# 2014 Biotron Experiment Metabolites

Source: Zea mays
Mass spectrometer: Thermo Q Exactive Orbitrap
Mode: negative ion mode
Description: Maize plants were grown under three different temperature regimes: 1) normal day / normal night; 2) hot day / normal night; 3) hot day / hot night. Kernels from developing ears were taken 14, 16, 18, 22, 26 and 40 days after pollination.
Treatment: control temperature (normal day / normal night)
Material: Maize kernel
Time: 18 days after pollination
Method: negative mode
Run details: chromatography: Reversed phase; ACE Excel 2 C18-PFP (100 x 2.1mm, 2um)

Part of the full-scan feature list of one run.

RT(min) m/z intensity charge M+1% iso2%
16.64 744.491 5.6e4 - - -
16.64 113.017 4.7e4 - - -
16.64 778.542 4.1e4 1 40 -
16.64 854.563 3.1e5 1 55 -
16.65 922.551 7.4e4 - - -
16.66 140.986 2.0e5 - - -
16.66 142.982 1.9e5 - - -
16.66 144.977 1.1e5 - - -
16.66 776.545 1.0e5 - - -
16.67 830.592 1.9e5 - - -
16.67 859.626 5.3e4 - - -
16.68 805.578 5.3e4 - - -
16.68 693.451 3.4e4 - - -
16.69 98.955 1.2e5 - - -
16.69 112.955 4.3e4 - - -
16.69 113.110 3.6e4 - - -
16.72 142.982 2.2e5 - - -
16.72 144.923 4.4e4 - - -
16.72 499.211 8.4e4 - - -
16.74 144.977 1.1e5 - - -
16.75 675.092 3.8e4 1 38 -
16.75 801.547 4.3e4 - - -
16.76 344.978 4.7e4 - - -
16.77 98.955 1.3e5 - - -
16.77 112.953 4.9e4 - - -
16.79 126.905 7.0e4 - - -
16.79 111.007 9.1e4 - - -
16.80 113.017 4.6e4 - - -
16.81 89.024 3.4e5 1 4 -
16.81 142.982 2.0e5 - - -
16.81 98.972 7.1e4 - - -
16.83 75.008 7.1e4 - - -
16.83 118.993 5.4e4 - - -
16.84 112.972 7.7e4 - - -
16.85 313.078 5.1e4 - - -
16.85 137.006 3.9e4 - - -
16.86 132.868 3.9e5 - - -
16.86 134.865 2.2e5 - - -
16.86 244.985 9.0e4 - - -
16.86 407.203 7.0e4 - - -
16.86 796.465 6.7e4 1 47 -
16.87 144.992 1.2e5 - - -
16.87 942.470 1.1e5 - - -
16.87 789.519 4.2e4 1 59 -
16.88 87.008 1.7e5 1 6 -
16.88 875.488 1.6e5 1 35 -
16.88 194.988 1.3e5 - - -
16.88 136.863 1.1e5 - - -
16.88 374.906 3.4e4 - - -
16.89 100.961 1.7e5 - - -
16.89 112.999 2.6e5 - - -
16.90 874.483 3.2e5 - - -
16.90 808.502 1.6e5 1 22 -
16.90 168.989 3.6e4 - - -
16.90 142.996 7.4e4 - - -
16.90 943.472 5.9e4 - - -
16.90 294.982 4.7e4 - - -
16.92 144.977 1.1e5 - - -
16.93 174.002 4.6e4 - - -
16.94 814.604 4.9e4 - - -
16.94 142.982 1.8e5 - - -
16.94 144.977 1.1e5 - - -
16.94 112.972 8.1e4 - - -
16.94 172.958 5.4e4 - - -
16.94 90.994 4.0e4 - - -
16.95 96.969 1.7e5 - - -
16.95 130.992 4.3e4 - - -
16.95 212.979 4.2e4 - - -
16.96 230.986 4.1e4 - - -
16.96 162.982 1.9e5 - - -
16.96 75.008 7.3e4 - - -
16.96 146.966 3.7e4 - - -
16.96 716.525 3.6e4 - - -
16.97 112.954 5.5e4 - - -
16.97 224.999 4.0e4 - - -
16.98 87.008 1.7e5 - - -
16.99 100.004 4.0e4 - - -
16.99 157.012 3.4e5 - - -
17.00 240.929 4.1e4 - - -
17.00 603.165 3.4e4 - - -
17.00 264.072 3.8e4 - - -
17.01 127.016 3.1e5 - - -
17.02 183.042 3.6e5 - - -
17.02 171.031 3.5e5 - - -
17.02 186.042 2.9e5 - - -
17.02 165.042 2.8e5 - - -
17.02 121.015 2.7e5 - - -
17.02 135.044 2.5e5 - - -
17.02 163.062 2.4e5 - - -
17.02 97.040 2.4e5 - - -
17.02 138.031 2.4e5 - - -
17.02 98.036 2.2e5 - - -
17.02 146.939 2.2e5 - - -
17.02 135.020 2.1e5 - - -
17.02 136.015 2.1e5 - - -
17.02 137.036 2.0e5 - - -
17.02 171.042 1.9e5 - - -
17.02 209.058 1.9e5 - - -
17.02 82.040 1.9e5 - - -
17.02 200.058 1.9e5 - - -
17.02 211.073 1.9e5 - - -
17.02 148.063 1.8e5 - - -
17.02 173.058 1.8e5 - - -
17.02 148.039 1.7e5 - - -
17.02 162.031 1.7e5 - - -
17.02 198.042 1.6e5 - - -
17.02 199.074 1.6e5 - - -
17.02 160.026 1.5e5 - - -
17.02 184.026 1.4e5 - - -
17.02 185.070 1.4e5 - - -
17.02 169.015 1.3e5 - - -
17.02 148.015 1.3e5 - - -
17.02 173.070 1.3e5 - - -
17.02 151.026 1.2e5 - - -
17.02 126.031 1.2e5 - - -
17.02 223.073 1.2e5 - - -
17.02 187.050 1.2e5 - - -
17.02 197.047 1.2e5 - - -
17.02 189.041 1.1e5 - - -
17.02 181.027 1.1e5 - - -
17.02 193.026 1.1e5 - - -
17.02 177.041 1.1e5 - - -
17.02 188.936 1.0e5 - - -
17.02 113.035 1.0e5 - - -
17.02 152.046 1.0e5 - - -
17.02 164.034 1.0e5 - - -
17.02 174.031 9.8e4 - - -
17.02 184.039 9.8e4 - - -
17.02 210.066 9.7e4 - - -
17.02 187.074 9.7e4 - - -
17.02 195.067 9.6e4 - - -
17.02 150.947 9.2e4 - - -
17.02 109.015 8.9e4 - - -
17.02 96.020 8.6e4 - - -
17.02 175.026 8.5e4 - - -
17.02 210.042 8.3e4 - - -
17.02 163.026 7.5e4 - - -
17.02 191.036 7.5e4 - - -
17.02 185.034 7.3e4 - - -
17.02 173.083 7.0e4 - - -
17.02 225.089 6.7e4 - - -
17.02 222.078 6.6e4 - - -
17.02 150.055 6.5e4 - - -
17.02 210.053 6.4e4 - - -
17.02 227.068 5.8e4 - - -
17.02 209.070 5.7e4 - - -
17.02 224.069 5.5e4 - - -
17.02 111.033 5.4e4 - - -
17.02 207.055 5.3e4 - - -
17.02 201.042 5.2e4 - - -
17.02 203.057 5.1e4 - - -
17.02 214.073 5.0e4 - - -
17.02 166.016 4.2e5 - - -
17.02 171.934 4.2e5 - - -
17.02 171.067 4.2e5 - - -
17.02 127.944 4.1e5 - - -
17.02 134.060 3.8e5 - - -
17.02 180.031 3.8e5 - - -
17.02 133.028 3.7e5 - - -
17.02 183.055 3.5e5 - - -
17.02 168.947 3.4e5 - - -
17.02 94.041 3.2e5 - - -
17.02 194.047 3.1e5 - - -
17.02 160.039 3.1e5 - - -
17.02 146.023 2.7e5 - - -
17.02 139.944 2.6e5 - - -
17.02 185.046 2.6e5 - - -
17.02 207.958 2.5e5 - - -
17.02 164.940 2.3e5 - - -
17.02 183.067 2.2e5 - - -
17.02 175.062 2.2e5 - - -
17.02 153.020 2.0e5 - - -
17.02 208.063 2.0e5 - - -
17.02 198.078 2.0e5 - - -
17.02 137.047 1.8e5 - - -
17.02 135.067 1.8e5 - - -
17.02 172.039 1.8e5 - - -
17.02 146.060 1.7e5 - - -
17.02 96.009 1.7e5 - - -
17.02 178.955 1.7e5 - - -
17.02 147.044 1.7e5 - - -
17.02 195.042 1.6e5 - - -
17.02 169.027 1.6e5 - - -
17.02 193.039 1.5e5 - - -
17.02 197.950 1.5e5 - - -
17.02 168.934 1.5e5 - - -
17.02 209.937 1.5e5 - - -
17.02 187.062 1.4e5 - - -
17.02 206.047 1.4e5 - - -
17.02 167.024 1.4e5 - - -
17.02 207.042 1.3e5 - - -
17.02 122.942 1.3e5 - - -
17.02 221.058 1.3e5 - - -
17.02 195.055 1.2e5 - - -
17.02 165.948 1.2e5 - - -
17.02 228.932 1.2e5 - - -
17.02 212.057 1.2e5 - - -
17.02 84.022 1.2e5 - - -
17.02 181.039 1.1e5 - - -
17.02 196.050 9.4e4 - - -
